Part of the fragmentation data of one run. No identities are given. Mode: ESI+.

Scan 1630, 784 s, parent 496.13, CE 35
322.08 100
367.09 77
193.10 20
368.07 11
323.11 9
349.13 6

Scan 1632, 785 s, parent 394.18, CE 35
263.04 100
132.10 59
330.97 11
374.93 8
332.99 5
311.95 3

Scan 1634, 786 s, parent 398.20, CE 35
132.14 100
218.03 11
334.94 5
236.07 5

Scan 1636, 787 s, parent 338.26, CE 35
132.09 100
207.05 65
133.05 5
208.19 5

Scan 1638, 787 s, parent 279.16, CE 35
148.01 100
132.09 80
86.05 6
130.04 4

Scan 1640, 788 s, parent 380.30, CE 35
249.02 100
311.91 28
310.93 11
173.08 5
250.10 4
309.96 4
312.87 3
132.18 3

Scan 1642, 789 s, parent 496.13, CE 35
322.07 100
367.12 85
193.08 22
323.07 9
368.12 7
176.22 3

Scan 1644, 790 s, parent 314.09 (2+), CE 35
369.13 100
305.65 96
130.07 89
249.71 87
498.10 69
282.59 37
240.64 19
370.14 18
276.80 16
283.38 13
499.10 13
371.20 11
250.64 11
538.15 9
273.43 9
552.23 9
296.81 9
131.09 8

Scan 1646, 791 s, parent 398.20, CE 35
132.08 100

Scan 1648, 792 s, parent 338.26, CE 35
132.12 100
207.07 71
133.18 4
208.13 4

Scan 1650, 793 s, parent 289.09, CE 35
185.09 100
249.08 54
127.01 35
217.18 33
266.86 14
193.11 12
226.93 11
132.08 10
271.02 10
171.12 9
248.38 8
270.13 7
186.02 6
245.16 6
193.72 5
259.84 5
228.04 5
149.24 5

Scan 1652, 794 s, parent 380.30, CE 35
249.07 100
312.03 52
311.06 26
312.98 7
310.00 7
250.11 5
173.01 4
132.16 3

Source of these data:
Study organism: Lotus japonicus
Mass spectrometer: LTQ-FT (Thermo Fisher Scientific)
Run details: organism: Lotus japonicus; tissue: flower; ecotype: B-129
Project: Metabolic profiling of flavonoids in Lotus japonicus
